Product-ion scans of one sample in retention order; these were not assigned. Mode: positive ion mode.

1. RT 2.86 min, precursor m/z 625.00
(70.0659 : 27) (84.9602 : 47) (91.0549 : 38) (108.0452 : 38) (110.0700 : 27) (114.0931 : 47) (115.0548 : 31) (120.0815 : 84) (123.0814 : 29) (136.0742 : 28) (144.0808 : 32) (146.0629 : 37) (147.0917 : 73) (174.1492 : 25) (201.0486 : 60) (204.9819 : 32) (213.1240 : 25) (261.1317 : 58) (273.0951 : 98) (279.0936 : 57) (281.1495 : 100) (303.1425 : 49) (365.1698 : 25) (393.2489 : 38) (395.1927 : 27) (407.1890 : 51) (421.1668 : 29) (581.2072 : 33)

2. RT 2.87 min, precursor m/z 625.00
(70.0654 : 26) (84.9600 : 44) (91.0544 : 32) (108.0453 : 33) (110.0709 : 26) (114.0938 : 49) (115.0544 : 29) (120.0809 : 100) (123.0812 : 29) (128.0682 : 32) (136.0748 : 29) (146.0623 : 36) (147.0451 : 27) (147.0913 : 64) (160.1114 : 28) (201.0479 : 69) (204.9812 : 36) (213.1230 : 25) (220.1339 : 28) (261.1306 : 39) (273.0955 : 95) (279.0941 : 73) (281.1490 : 77) (303.1429 : 54) (393.2480 : 45) (407.1890 : 61) (421.1680 : 30) (581.2054 : 33)

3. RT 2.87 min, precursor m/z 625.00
(70.0659 : 29) (77.0387 : 24) (84.9598 : 40) (86.0969 : 24) (91.0545 : 34) (108.0451 : 28) (114.0937 : 46) (115.0540 : 29) (120.0809 : 100) (136.0758 : 27) (138.0557 : 27) (146.0617 : 33) (160.1121 : 34) (166.0868 : 25) (201.0477 : 57) (204.9808 : 38) (220.1339 : 36) (261.1299 : 25) (273.0952 : 86) (279.0944 : 61) (281.1482 : 56) (303.1421 : 42) (365.1663 : 28) (393.2466 : 44) (407.1889 : 52) (421.1685 : 30) (436.2535 : 25) (581.2073 : 31)

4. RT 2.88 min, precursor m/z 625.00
(70.0653 : 27) (77.0396 : 30) (84.9600 : 51) (86.0969 : 27) (91.0545 : 40) (114.0930 : 55) (115.0541 : 36) (120.0808 : 100) (136.0751 : 34) (138.0555 : 32) (146.0629 : 35) (158.0952 : 34) (160.1115 : 36) (166.0852 : 28) (174.1493 : 26) (201.0470 : 61) (204.9815 : 51) (220.1337 : 40) (273.0948 : 98) (279.0938 : 72) (281.1477 : 52) (303.1412 : 39) (365.1686 : 34) (387.1911 : 29) (393.2474 : 56) (407.1887 : 61) (421.1672 : 28) (581.2069 : 38)

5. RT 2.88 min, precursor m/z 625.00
(84.9601 : 47) (91.0548 : 36) (107.0504 : 29) (114.0926 : 53) (115.0538 : 33) (120.0810 : 84) (121.0285 : 34) (130.0651 : 29) (136.0759 : 30) (138.0547 : 29) (146.0630 : 46) (150.0778 : 31) (158.0956 : 32) (160.1122 : 27) (201.0475 : 67) (204.9811 : 73) (220.1339 : 29) (273.0944 : 100) (279.0941 : 67) (281.1480 : 69) (303.1432 : 34) (365.1690 : 35) (387.1917 : 29) (393.2473 : 64) (407.1874 : 62) (421.1670 : 32) (581.2075 : 41) (597.1997 : 44)

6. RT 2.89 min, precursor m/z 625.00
(77.0389 : 30) (84.9598 : 43) (91.0540 : 38) (110.0710 : 33) (114.0915 : 44) (115.0547 : 42) (120.0810 : 66) (121.0286 : 40) (136.0767 : 30) (138.0550 : 30) (146.0634 : 50) (150.0782 : 56) (158.0961 : 45) (162.0563 : 31) (201.0472 : 66) (204.9809 : 100) (273.0950 : 99) (279.0943 : 73) (281.1479 : 72) (303.1417 : 39) (333.1171 : 35) (365.1698 : 39) (387.1921 : 36) (393.2465 : 77) (407.1890 : 61) (421.1692 : 35) (581.2062 : 41) (597.1992 : 64)

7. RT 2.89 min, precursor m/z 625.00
(84.9598 : 30) (86.0970 : 20) (91.0546 : 28) (114.0908 : 23) (115.0542 : 23) (120.0814 : 36) (121.0288 : 31) (136.0757 : 22) (146.0630 : 29) (149.0235 : 24) (150.0788 : 47) (158.0967 : 35) (160.9907 : 27) (162.0549 : 22) (193.9677 : 25) (201.0474 : 43) (204.9812 : 100) (273.0948 : 64) (279.0941 : 45) (281.1470 : 39) (303.1442 : 24) (333.1169 : 25) (365.1699 : 31) (387.1905 : 30) (393.2473 : 56) (407.1884 : 41) (581.2075 : 27) (597.1998 : 66)

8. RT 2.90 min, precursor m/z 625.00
(84.9599 : 21) (91.0543 : 21) (114.0929 : 27) (115.0547 : 21) (120.0814 : 29) (121.0287 : 29) (136.0753 : 19) (146.0626 : 28) (150.0789 : 34) (158.0969 : 34) (160.9915 : 26) (162.0556 : 23) (193.9670 : 28) (201.0466 : 37) (204.9811 : 100) (273.0957 : 61) (279.0940 : 40) (281.1481 : 24) (303.1438 : 20) (333.1169 : 22) (357.2863 : 24) (365.1696 : 23) (371.0089 : 24) (387.1911 : 29) (393.2480 : 46) (407.1900 : 37) (581.2079 : 21) (597.1993 : 59)

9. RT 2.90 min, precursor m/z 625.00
(84.9604 : 19) (91.0545 : 18) (114.0933 : 24) (115.0544 : 23) (120.0813 : 21) (121.0285 : 29) (129.0586 : 19) (136.0761 : 18) (146.0634 : 31) (149.0237 : 18) (150.0781 : 23) (158.0963 : 37) (160.9917 : 29) (162.0559 : 21) (193.9663 : 23) (201.0475 : 34) (204.9811 : 100) (273.0948 : 69) (279.0943 : 36) (333.1153 : 21) (357.2868 : 27) (365.1705 : 24) (371.0083 : 22) (387.1924 : 29) (393.2477 : 48) (407.1887 : 32) (581.2059 : 19) (597.2006 : 39)

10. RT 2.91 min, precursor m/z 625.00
(84.9602 : 24) (91.0544 : 23) (114.0920 : 20) (115.0544 : 29) (120.0811 : 30) (121.0290 : 30) (129.0600 : 24) (136.0749 : 23) (146.0633 : 44) (149.0239 : 21) (158.0969 : 46) (160.9917 : 21) (162.0553 : 30) (190.1228 : 22) (193.9670 : 21) (201.0482 : 43) (204.9814 : 96) (273.0951 : 100) (279.0940 : 37) (303.1425 : 22) (333.1166 : 28) (357.2870 : 22) (365.1689 : 38) (387.1915 : 38) (393.2475 : 56) (407.1884 : 41) (581.2073 : 27) (597.2003 : 26)

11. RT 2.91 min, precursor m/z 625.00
(55.0544 : 21) (58.0654 : 23) (65.0392 : 28) (70.0655 : 60) (72.0447 : 52) (72.0813 : 36) (77.0389 : 29) (84.9601 : 56) (86.0970 : 38) (91.0546 : 34) (107.0490 : 21) (114.0924 : 28) (115.0539 : 22) (120.0817 : 25) (121.0289 : 27) (146.0640 : 53) (158.0973 : 43) (162.0555 : 26) (201.0467 : 21) (204.9817 : 43) (273.0955 : 100) (279.0942 : 33) (319.1391 : 20) (333.1176 : 25) (365.1701 : 37) (387.1937 : 43) (393.2488 : 43) (407.1903 : 23)

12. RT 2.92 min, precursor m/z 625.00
(84.9600 : 26) (91.0543 : 24) (96.0450 : 20) (107.0501 : 24) (114.0927 : 27) (115.0538 : 30) (120.0809 : 29) (121.0655 : 21) (136.0760 : 25) (143.0728 : 19) (146.0637 : 56) (158.0967 : 53) (162.0545 : 40) (190.1235 : 25) (201.0469 : 33) (204.9811 : 23) (222.0777 : 32) (273.0952 : 100) (279.0954 : 37) (303.1424 : 25) (319.1371 : 26) (333.1175 : 30) (365.1696 : 48) (387.1913 : 60) (393.2476 : 63) (407.1882 : 36) (497.3138 : 20) (581.2056 : 29)

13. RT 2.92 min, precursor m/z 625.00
(84.9603 : 30) (91.0545 : 31) (96.0450 : 27) (107.0499 : 36) (114.0922 : 27) (115.0542 : 40) (120.0813 : 32) (121.0652 : 30) (136.0764 : 40) (146.0633 : 57) (147.0443 : 23) (158.0963 : 69) (162.0552 : 75) (190.1230 : 30) (201.0485 : 39) (208.0607 : 25) (222.0768 : 48) (273.0950 : 98) (279.0945 : 39) (303.1422 : 26) (333.1169 : 40) (365.1696 : 48) (387.1920 : 100) (388.1957 : 25) (393.2469 : 71) (407.1891 : 34) (497.3119 : 23) (581.2062 : 29)

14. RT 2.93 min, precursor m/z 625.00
(84.9604 : 24) (91.0549 : 21) (96.0447 : 21) (107.0500 : 32) (114.0921 : 17) (115.0541 : 27) (120.0813 : 21) (121.0660 : 28) (136.0756 : 31) (146.0632 : 27) (147.0446 : 19) (148.0754 : 16) (158.0965 : 46) (162.0553 : 69) (190.1232 : 21) (201.0472 : 22) (208.0608 : 26) (222.0762 : 48) (273.0950 : 47) (279.0945 : 26) (300.1241 : 22) (333.1157 : 24) (365.1687 : 28) (387.1918 : 100) (388.1947 : 23) (393.2473 : 44) (407.1883 : 23) (497.3121 : 16)

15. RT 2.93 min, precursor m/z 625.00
(84.9601 : 22) (91.0550 : 21) (107.0498 : 30) (114.0932 : 17) (115.0544 : 26) (120.0808 : 19) (121.0659 : 32) (136.0760 : 32) (143.0732 : 18) (146.0624 : 21) (147.0450 : 19) (158.0969 : 57) (162.0553 : 74) (190.1230 : 15) (201.0475 : 22) (208.0615 : 25) (222.0764 : 50) (273.0949 : 34) (279.0930 : 23) (300.1235 : 23) (303.1423 : 17) (333.1165 : 27) (365.1693 : 30) (387.1918 : 100) (388.1949 : 25) (393.2477 : 40) (407.1889 : 23) (497.3126 : 18)

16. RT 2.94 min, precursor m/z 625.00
(84.9598 : 24) (91.0542 : 23) (107.0500 : 27) (114.0919 : 19) (115.0541 : 27) (120.0808 : 22) (121.0662 : 29) (136.0753 : 30) (143.0729 : 21) (146.0623 : 22) (147.0460 : 24) (158.0967 : 69) (162.0555 : 63) (201.0477 : 26) (208.0611 : 22) (222.0761 : 46) (273.0945 : 30) (275.1110 : 19) (279.0940 : 27) (300.1237 : 19) (303.1420 : 21) (333.1164 : 32) (365.1692 : 40) (387.1923 : 100) (388.1955 : 23) (393.2472 : 48) (407.1884 : 23) (497.3130 : 27)

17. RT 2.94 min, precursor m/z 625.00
(84.9601 : 38) (91.0545 : 30) (107.0500 : 31) (114.0931 : 33) (115.0543 : 44) (120.0812 : 35) (121.0662 : 31) (134.0967 : 25) (136.0761 : 37) (143.0736 : 27) (146.0621 : 31) (147.0443 : 26) (158.0967 : 100) (162.0552 : 61) (201.0480 : 38) (208.0615 : 26) (222.0770 : 45) (273.0949 : 42) (275.1106 : 27) (279.0937 : 42) (303.1422 : 30) (319.1385 : 21) (333.1161 : 52) (365.1686 : 54) (387.1918 : 94) (393.2483 : 69) (407.1890 : 29) (497.3125 : 56)

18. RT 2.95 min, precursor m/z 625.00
(84.9602 : 32) (91.0544 : 31) (114.0923 : 28) (115.0543 : 38) (120.0810 : 40) (128.0690 : 20) (134.0968 : 26) (136.0755 : 25) (143.0730 : 23) (146.0629 : 31) (147.0455 : 27) (158.0966 : 74) (162.0555 : 30) (173.0238 : 20) (201.0474 : 34) (222.0776 : 22) (273.0946 : 33) (275.1105 : 24) (279.0932 : 40) (303.1426 : 32) (333.1170 : 51) (365.1685 : 37) (366.1997 : 20) (387.1926 : 47) (393.2471 : 64) (407.1892 : 30) (497.3127 : 100) (498.3153 : 26)

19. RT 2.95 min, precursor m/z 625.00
(84.0817 : 14) (84.9598 : 19) (91.0544 : 17) (103.0552 : 13) (114.0923 : 16) (115.0538 : 21) (120.0806 : 25) (134.0964 : 20) (146.0620 : 23) (147.0465 : 16) (158.0974 : 35) (173.0232 : 16) (201.0483 : 24) (273.0947 : 18) (275.1094 : 16) (279.0937 : 24) (303.1426 : 20) (309.1960 : 19) (319.1387 : 17) (333.1158 : 36) (365.1700 : 14) (366.1994 : 17) (387.1914 : 13) (393.2475 : 37) (407.1854 : 13) (438.2377 : 18) (497.3123 : 100) (498.3155 : 26)

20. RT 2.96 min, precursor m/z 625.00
(84.9600 : 20) (91.0547 : 17) (114.0942 : 17) (115.0542 : 20) (120.0814 : 25) (134.0966 : 23) (136.0759 : 12) (138.0570 : 12) (146.0626 : 22) (158.0969 : 24) (173.0244 : 22) (201.0469 : 19) (273.0937 : 17) (275.1113 : 16) (279.0948 : 24) (280.1556 : 11) (303.1427 : 19) (309.1964 : 17) (319.1385 : 21) (333.1160 : 37) (366.1984 : 13) (393.2474 : 30) (407.1886 : 14) (419.1523 : 13) (438.2376 : 18) (451.2164 : 12) (497.3130 : 100) (498.3166 : 25)

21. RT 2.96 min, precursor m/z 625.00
(70.0653 : 79) (72.0448 : 28) (72.0809 : 46) (77.0388 : 34) (84.0812 : 32) (84.9602 : 83) (85.0292 : 21) (86.0970 : 40) (91.0548 : 37) (112.1132 : 22) (114.0928 : 25) (115.0546 : 22) (120.0814 : 38) (134.0968 : 33) (146.0630 : 32) (173.0239 : 37) (201.0471 : 25) (273.0954 : 28) (275.1104 : 24) (279.0954 : 26) (303.1425 : 32) (319.1399 : 45) (333.1176 : 63) (366.2016 : 27) (393.2480 : 47) (419.1534 : 21) (497.3135 : 100) (498.3172 : 29)

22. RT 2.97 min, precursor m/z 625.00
(84.9604 : 45) (91.0544 : 36) (114.0933 : 32) (115.0544 : 36) (120.0810 : 60) (134.0968 : 47) (136.0760 : 27) (138.0564 : 30) (146.0628 : 45) (158.0964 : 37) (173.0238 : 67) (174.1496 : 27) (201.0473 : 48) (273.0945 : 39) (275.1098 : 45) (279.0944 : 55) (303.1426 : 43) (317.1217 : 31) (319.1389 : 62) (333.1160 : 100) (337.1508 : 32) (366.1994 : 58) (393.2471 : 73) (407.1895 : 30) (419.1530 : 32) (451.2160 : 27) (497.3121 : 95) (581.2081 : 32)

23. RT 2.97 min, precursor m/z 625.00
(84.9598 : 39) (91.0548 : 34) (114.0927 : 37) (115.0535 : 28) (120.0809 : 57) (130.0636 : 28) (134.0971 : 32) (136.0758 : 25) (138.0559 : 26) (146.0629 : 42) (147.0461 : 28) (158.0959 : 26) (173.0237 : 44) (174.1500 : 26) (201.0477 : 45) (275.1106 : 37) (279.0941 : 45) (281.1484 : 31) (303.1423 : 38) (317.1218 : 37) (319.1386 : 57) (333.1161 : 100) (366.1997 : 68) (393.2474 : 58) (407.1878 : 31) (419.1528 : 25) (497.3141 : 41) (581.2044 : 30)

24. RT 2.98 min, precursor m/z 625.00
(70.0655 : 23) (84.9602 : 34) (91.0542 : 29) (114.0940 : 42) (115.0543 : 22) (120.0815 : 45) (134.0972 : 27) (136.0761 : 21) (138.0555 : 29) (146.0629 : 37) (147.0550 : 27) (158.0973 : 23) (169.0772 : 22) (173.0244 : 31) (174.1499 : 25) (201.0491 : 42) (275.1110 : 42) (279.0945 : 45) (281.1483 : 32) (303.1437 : 29) (317.1222 : 39) (319.1385 : 46) (333.1172 : 100) (366.2004 : 73) (393.2476 : 56) (407.1904 : 26) (451.2152 : 21) (581.2080 : 31)

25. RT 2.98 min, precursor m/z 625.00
(84.9596 : 29) (91.0550 : 23) (114.0932 : 33) (115.0542 : 19) (120.0807 : 34) (134.0973 : 20) (136.0761 : 23) (138.0555 : 25) (146.0626 : 31) (147.0554 : 18) (158.0955 : 17) (169.0769 : 19) (173.0240 : 17) (174.1489 : 19) (201.0488 : 32) (275.1104 : 34) (279.0945 : 33) (281.1474 : 38) (303.1425 : 22) (317.1205 : 31) (319.1380 : 32) (333.1160 : 100) (366.2008 : 57) (393.2485 : 50) (407.1909 : 24) (451.2159 : 20) (495.2348 : 17) (581.2057 : 23)

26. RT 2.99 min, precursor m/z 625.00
(84.9600 : 28) (91.0545 : 21) (110.0665 : 17) (112.1121 : 17) (114.0935 : 34) (115.0542 : 17) (120.0810 : 27) (134.0971 : 23) (136.0765 : 21) (138.0558 : 32) (146.0628 : 33) (147.0445 : 16) (147.0565 : 18) (169.0769 : 21) (174.1488 : 20) (201.0477 : 31) (275.1100 : 38) (279.0954 : 33) (281.1475 : 42) (303.1419 : 21) (317.1208 : 35) (319.1371 : 30) (333.1160 : 100) (366.2010 : 49) (393.2480 : 46) (407.1895 : 20) (451.2153 : 18) (581.2074 : 18)

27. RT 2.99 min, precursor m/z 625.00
(84.9603 : 28) (86.0976 : 16) (91.0550 : 20) (112.1129 : 14) (114.0928 : 26) (120.0810 : 21) (134.0976 : 19) (136.0754 : 16) (138.0559 : 22) (146.0629 : 33) (147.0444 : 14) (147.0575 : 16) (169.0776 : 17) (174.1488 : 16) (201.0476 : 25) (275.1100 : 39) (276.1972 : 13) (279.0948 : 28) (281.1476 : 28) (303.1426 : 16) (317.1218 : 33) (319.1364 : 27) (333.1166 : 100) (366.2001 : 42) (393.2471 : 39) (407.1873 : 14) (451.2147 : 18) (465.1969 : 14)

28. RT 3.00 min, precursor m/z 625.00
(84.9602 : 26) (86.0969 : 16) (91.0545 : 20) (112.1123 : 15) (114.0950 : 31) (115.0549 : 15) (120.0807 : 20) (130.0656 : 16) (134.0974 : 18) (136.0767 : 20) (138.0562 : 22) (146.0628 : 42) (147.0446 : 17) (147.0587 : 15) (169.0765 : 17) (174.1491 : 17) (201.0471 : 26) (275.1103 : 39) (279.0944 : 30) (281.1486 : 22) (303.1425 : 16) (317.1219 : 40) (319.1363 : 35) (333.1164 : 100) (366.2001 : 37) (393.2475 : 43) (407.1886 : 14) (451.2169 : 18)

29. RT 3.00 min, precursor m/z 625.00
(84.9602 : 29) (86.0966 : 16) (91.0544 : 24) (112.1121 : 17) (114.0931 : 24) (120.0451 : 18) (120.0814 : 22) (134.0965 : 18) (136.0753 : 22) (138.0553 : 18) (146.0630 : 43) (147.0477 : 50) (148.1120 : 16) (174.1488 : 22) (201.0477 : 31) (261.1305 : 16) (275.1111 : 38) (279.0941 : 35) (303.1442 : 17) (305.1570 : 17) (317.1214 : 39) (319.1366 : 44) (333.1164 : 100) (350.0855 : 16) (366.1998 : 31) (393.2472 : 44) (451.2169 : 22) (461.2042 : 17)

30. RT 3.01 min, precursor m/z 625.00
(84.9597 : 29) (86.0969 : 18) (91.0545 : 27) (112.1123 : 20) (114.0957 : 35) (120.0443 : 23) (120.0808 : 26) (130.0663 : 19) (134.0972 : 20) (136.0755 : 23) (138.0562 : 18) (146.0634 : 47) (147.0498 : 84) (174.1489 : 24) (201.0469 : 32) (261.1306 : 20) (275.1098 : 40) (276.1960 : 21) (279.0942 : 37) (305.1566 : 23) (317.1200 : 49) (319.1359 : 53) (333.1154 : 100) (350.0847 : 19) (366.2008 : 19) (393.2467 : 52) (451.2157 : 25) (461.2040 : 20)

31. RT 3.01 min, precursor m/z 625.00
(84.9598 : 33) (91.0544 : 26) (112.1126 : 21) (114.0965 : 39) (120.0447 : 25) (120.0807 : 27) (134.0968 : 27) (136.0754 : 22) (146.0628 : 49) (147.0470 : 63) (147.0581 : 32) (148.1126 : 22) (158.0968 : 20) (166.0728 : 20) (174.1488 : 29) (201.0472 : 41) (261.1304 : 22) (275.1106 : 39) (276.1973 : 20) (279.0942 : 40) (303.1437 : 20) (305.1585 : 32) (317.1207 : 50) (319.1372 : 64) (333.1165 : 100) (393.2481 : 60) (451.2143 : 27) (465.1958 : 20)

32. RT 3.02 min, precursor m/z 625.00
(84.9600 : 38) (91.0545 : 39) (120.0454 : 31) (120.0811 : 36) (134.0968 : 38) (136.0763 : 28) (138.0560 : 28) (146.0633 : 58) (147.0431 : 27) (147.0535 : 65) (147.0920 : 26) (148.1117 : 26) (158.0972 : 29) (173.0237 : 27) (174.1490 : 33) (201.0488 : 53) (261.1315 : 31) (275.1113 : 42) (276.1964 : 31) (279.0938 : 55) (280.1595 : 29) (303.1461 : 27) (305.1574 : 49) (317.1218 : 77) (319.1365 : 93) (333.1159 : 100) (393.2474 : 84) (451.2166 : 33)

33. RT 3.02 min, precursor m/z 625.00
(84.9601 : 36) (86.0970 : 24) (91.0546 : 27) (120.0451 : 28) (120.0810 : 30) (130.0647 : 25) (134.0974 : 46) (138.0553 : 25) (146.0633 : 56) (147.0598 : 23) (148.1127 : 28) (158.0972 : 23) (173.0237 : 39) (174.1493 : 30) (201.0470 : 46) (261.1319 : 29) (275.1110 : 37) (276.1961 : 27) (279.0940 : 43) (280.1573 : 26) (303.1441 : 29) (305.1575 : 60) (317.1211 : 81) (319.1371 : 100) (333.1163 : 87) (393.2478 : 82) (451.2166 : 30) (465.1953 : 23)

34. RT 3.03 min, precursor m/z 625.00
(84.9602 : 31) (91.0549 : 31) (112.1123 : 25) (114.0996 : 52) (120.0456 : 28) (120.0806 : 30) (134.0968 : 37) (138.0550 : 29) (146.0633 : 72) (148.1129 : 27) (173.0241 : 65) (174.1488 : 27) (201.0476 : 43) (261.1304 : 32) (275.1117 : 35) (276.1956 : 25) (279.0937 : 47) (280.1588 : 28) (286.1220 : 25) (303.1453 : 39) (305.1575 : 76) (317.1213 : 100) (319.1370 : 98) (321.1553 : 27) (333.1160 : 80) (393.2470 : 82) (451.2139 : 36) (465.1956 : 25)

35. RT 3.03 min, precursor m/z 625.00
(84.9600 : 26) (91.0546 : 22) (106.0658 : 19) (112.1123 : 19) (114.1002 : 35) (120.0450 : 24) (120.0809 : 18) (138.0552 : 23) (146.0633 : 60) (147.0897 : 19) (155.0688 : 18) (173.0232 : 44) (174.1484 : 20) (201.0477 : 31) (261.1301 : 23) (275.1098 : 22) (276.1959 : 20) (279.0939 : 31) (280.1612 : 21) (286.1193 : 20) (303.1451 : 25) (305.1575 : 66) (317.1212 : 100) (319.1361 : 81) (321.1543 : 26) (333.1157 : 52) (393.2474 : 59) (451.2144 : 23)

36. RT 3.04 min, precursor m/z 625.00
(72.0455 : 17) (77.0389 : 23) (84.9601 : 23) (91.0542 : 19) (106.0660 : 24) (112.1127 : 18) (114.0987 : 28) (120.0444 : 18) (120.0811 : 19) (138.0558 : 20) (146.0636 : 56) (155.0683 : 20) (173.0240 : 36) (201.0478 : 27) (261.1311 : 23) (275.1108 : 18) (276.1962 : 23) (279.0942 : 29) (280.1621 : 17) (303.1457 : 23) (305.1575 : 76) (317.1211 : 100) (319.1366 : 71) (321.1544 : 17) (333.1159 : 43) (393.2483 : 59) (451.2163 : 23) (465.1950 : 17)

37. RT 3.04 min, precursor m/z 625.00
(77.0388 : 32) (79.0547 : 21) (84.9602 : 21) (91.0547 : 18) (106.0659 : 41) (112.1125 : 18) (114.0966 : 29) (120.0450 : 22) (120.0813 : 18) (138.0560 : 19) (146.0634 : 46) (148.1122 : 21) (155.0690 : 19) (173.0243 : 21) (174.1489 : 17) (201.0468 : 25) (261.1304 : 20) (275.1102 : 21) (276.1956 : 22) (279.0953 : 25) (280.1641 : 20) (305.1574 : 100) (317.1207 : 95) (319.1368 : 76) (333.1156 : 41) (393.2475 : 60) (451.2147 : 22) (571.3815 : 32)

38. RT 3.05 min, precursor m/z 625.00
(77.0389 : 34) (79.0549 : 22) (84.9600 : 16) (100.1123 : 14) (106.0656 : 47) (114.0930 : 14) (120.0449 : 18) (120.0812 : 14) (124.0765 : 18) (130.0513 : 16) (146.0635 : 28) (147.0924 : 15) (148.1124 : 17) (201.0477 : 18) (261.1307 : 14) (275.1100 : 14) (276.1951 : 18) (279.0948 : 20) (280.1659 : 19) (305.1579 : 100) (306.1617 : 16) (317.1211 : 57) (319.1370 : 60) (333.1162 : 31) (393.2481 : 48) (451.2155 : 18) (465.1948 : 13) (571.3819 : 35)

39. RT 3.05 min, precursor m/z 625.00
(65.0392 : 16) (70.0655 : 32) (72.0447 : 15) (72.0814 : 22) (77.0388 : 100) (79.0545 : 68) (84.0452 : 26) (84.9601 : 31) (86.0966 : 28) (91.0544 : 16) (100.1127 : 21) (106.0655 : 71) (112.1123 : 16) (120.0446 : 20) (124.0759 : 21) (130.0497 : 14) (146.0627 : 15) (147.0923 : 14) (148.1131 : 14) (201.0483 : 14) (279.0934 : 14) (280.1663 : 17) (305.1580 : 97) (317.1212 : 31) (319.1374 : 48) (333.1175 : 22) (393.2494 : 36) (571.3833 : 18)

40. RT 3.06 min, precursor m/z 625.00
(77.0392 : 29) (79.0546 : 19) (84.9600 : 11) (91.0546 : 10) (100.1125 : 11) (106.0654 : 43) (120.0450 : 13) (120.0810 : 9) (124.0761 : 17) (146.0629 : 10) (147.0914 : 13) (148.1117 : 11) (201.0484 : 14) (276.1963 : 15) (279.0940 : 12) (280.1659 : 17) (305.1576 : 100) (306.1621 : 11) (317.1217 : 19) (319.1369 : 40) (333.1166 : 20) (358.2710 : 10) (393.2480 : 32) (419.1559 : 19) (451.2160 : 13) (465.1948 : 9) (495.2366 : 9) (571.3813 : 12)

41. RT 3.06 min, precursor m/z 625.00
(77.0391 : 27) (79.0545 : 18) (84.9604 : 9) (91.0547 : 8) (100.1125 : 12) (106.0656 : 40) (120.0450 : 11) (120.0809 : 8) (124.0766 : 15) (130.0518 : 13) (147.0916 : 15) (148.1121 : 10) (201.0478 : 10) (261.1316 : 8) (275.1112 : 8) (276.1959 : 14) (279.0930 : 11) (280.1654 : 16) (305.1575 : 100) (306.1612 : 13) (317.1219 : 15) (319.1372 : 32) (333.1163 : 16) (358.2705 : 12) (393.2476 : 25) (419.1541 : 19) (451.2143 : 11) (495.2345 : 9)

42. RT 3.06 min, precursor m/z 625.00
(77.0390 : 22) (79.0549 : 15) (84.9605 : 8) (91.0543 : 7) (100.1127 : 12) (106.0655 : 33) (114.0923 : 8) (120.0445 : 9) (120.0815 : 8) (124.0759 : 13) (130.0502 : 9) (147.0921 : 13) (148.1119 : 10) (201.0478 : 9) (261.1327 : 8) (276.1963 : 13) (279.0942 : 10) (280.1652 : 14) (305.1575 : 100) (306.1613 : 13) (317.1207 : 10) (319.1365 : 24) (333.1156 : 15) (358.2701 : 16) (393.2479 : 21) (419.1548 : 15) (451.2141 : 10) (495.2342 : 9)

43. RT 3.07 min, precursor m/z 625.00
(77.0388 : 19) (79.0550 : 12) (84.9602 : 6) (91.0546 : 7) (100.1124 : 9) (106.0657 : 28) (114.0927 : 8) (120.0452 : 7) (120.0814 : 8) (124.0764 : 10) (130.0507 : 7) (147.0924 : 8) (148.1124 : 9) (201.0476 : 8) (275.1105 : 7) (276.1965 : 12) (279.0944 : 7) (280.1656 : 13) (305.1575 : 100) (306.1613 : 12) (317.1218 : 7) (319.1366 : 20) (333.1161 : 14) (358.2706 : 14) (393.2478 : 17) (419.1520 : 6) (451.2155 : 9) (495.2336 : 8)

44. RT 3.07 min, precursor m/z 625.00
(77.0390 : 17) (79.0543 : 11) (84.9603 : 5) (100.1126 : 9) (106.0657 : 26) (114.0926 : 7) (120.0446 : 7) (120.0814 : 8) (124.0765 : 10) (130.0506 : 8) (146.0627 : 5) (148.1122 : 8) (201.0472 : 6) (261.1324 : 6) (275.1105 : 6) (276.1962 : 10) (279.0950 : 8) (280.1655 : 13) (305.1577 : 100) (306.1618 : 13) (317.1220 : 7) (319.1367 : 17) (333.1166 : 16) (349.1782 : 6) (358.2706 : 9) (393.2480 : 17) (451.2158 : 9) (495.2344 : 8)

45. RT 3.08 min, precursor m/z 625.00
(77.0388 : 18) (79.0548 : 13) (84.0446 : 5) (84.9599 : 6) (100.1124 : 8) (106.0656 : 27) (114.0925 : 5) (120.0453 : 8) (120.0808 : 8) (124.0761 : 9) (130.0512 : 9) (146.0628 : 6) (148.1127 : 8) (201.0480 : 6) (261.1316 : 5) (275.1100 : 6) (276.1964 : 10) (279.0937 : 7) (280.1657 : 12) (305.1576 : 100) (306.1617 : 14) (317.1218 : 7) (319.1372 : 17) (333.1163 : 17) (358.2696 : 6) (393.2475 : 17) (451.2165 : 8) (495.2350 : 9)

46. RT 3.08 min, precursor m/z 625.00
(77.0388 : 19) (79.0545 : 12) (84.0453 : 7) (91.0548 : 6) (100.1122 : 7) (106.0655 : 28) (114.0923 : 5) (120.0451 : 8) (120.0811 : 8) (124.0762 : 11) (130.0510 : 12) (146.0625 : 5) (148.1122 : 7) (201.0482 : 6) (212.1288 : 5) (220.1331 : 5) (275.1108 : 8) (276.1965 : 11) (279.0941 : 6) (280.1655 : 11) (305.1577 : 100) (306.1611 : 12) (317.1208 : 8) (319.1368 : 15) (333.1156 : 19) (393.2481 : 15) (451.2153 : 7) (495.2347 : 9)

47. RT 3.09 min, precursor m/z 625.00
(77.0389 : 22) (79.0544 : 14) (84.0452 : 7) (100.1128 : 6) (106.0655 : 33) (114.0927 : 6) (120.0450 : 9) (120.0810 : 9) (124.0769 : 13) (130.0513 : 12) (146.0633 : 5) (148.1128 : 7) (201.0478 : 6) (212.1287 : 5) (220.1339 : 6) (275.1108 : 8) (276.1962 : 17) (279.0943 : 7) (280.1660 : 12) (305.1579 : 100) (306.1618 : 12) (317.1221 : 11) (319.1374 : 17) (333.1171 : 19) (393.2484 : 16) (451.2151 : 7) (477.2251 : 5) (495.2346 : 11)

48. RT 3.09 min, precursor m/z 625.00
(77.0389 : 25) (79.0546 : 15) (84.0450 : 7) (91.0549 : 6) (100.1129 : 7) (106.0656 : 38) (114.0926 : 5) (120.0452 : 11) (120.0810 : 11) (124.0762 : 15) (130.0514 : 12) (148.1124 : 7) (212.1272 : 6) (220.1336 : 8) (261.1309 : 5) (275.1105 : 9) (276.1961 : 26) (279.0934 : 6) (280.1654 : 15) (305.1577 : 100) (306.1614 : 13) (317.1218 : 13) (319.1371 : 17) (333.1156 : 21) (393.2471 : 17) (451.2155 : 7) (477.2229 : 9) (495.2344 : 18)

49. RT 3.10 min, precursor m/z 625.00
(77.0391 : 23) (79.0546 : 15) (106.0654 : 35) (107.0725 : 6) (120.0446 : 12) (120.0807 : 12) (124.0760 : 13) (130.0504 : 8) (148.1123 : 7) (160.1120 : 6) (201.0475 : 5) (220.1337 : 10) (238.1445 : 5) (275.1105 : 11) (276.1965 : 26) (279.0941 : 6) (280.1660 : 17) (305.1576 : 100) (306.1613 : 13) (317.1209 : 13) (319.1372 : 18) (326.1726 : 6) (333.1162 : 28) (393.2472 : 16) (451.2155 : 7) (477.2233 : 12) (495.2339 : 23) (496.2374 : 6)

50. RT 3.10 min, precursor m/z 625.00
(77.0390 : 17) (79.0548 : 11) (106.0656 : 24) (107.0726 : 5) (114.0925 : 5) (120.0448 : 10) (120.0811 : 12) (124.0760 : 9) (148.1125 : 7) (160.1123 : 5) (220.1339 : 9) (238.1446 : 6) (261.1310 : 5) (275.1110 : 16) (276.1961 : 17) (280.1663 : 19) (305.1577 : 100) (306.1617 : 12) (317.1216 : 9) (319.1367 : 18) (326.1721 : 6) (333.1161 : 39) (334.1195 : 5) (393.2482 : 16) (451.2152 : 6) (477.2242 : 10) (495.2339 : 20) (496.2379 : 5)

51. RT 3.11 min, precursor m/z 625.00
(77.0388 : 11) (79.0544 : 7) (91.0547 : 4) (106.0655 : 15) (112.1125 : 4) (114.0916 : 4) (120.0449 : 8) (120.0807 : 10) (124.0760 : 6) (148.1122 : 7) (220.1332 : 7) (238.1440 : 5) (261.1310 : 5) (275.1110 : 22) (276.1963 : 10) (280.1663 : 19) (305.1575 : 100) (306.1617 : 12) (317.1216 : 5) (319.1368 : 17) (326.1728 : 7) (333.1157 : 56) (334.1198 : 7) (393.2477 : 17) (398.1927 : 5) (451.2169 : 6) (477.2230 : 7) (495.2350 : 13)

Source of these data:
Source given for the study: cover crops
This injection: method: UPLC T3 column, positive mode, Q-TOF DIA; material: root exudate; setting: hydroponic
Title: CoverCrop RootExudates LCMS/MS DIA
Keywords: cover crops, root exudates
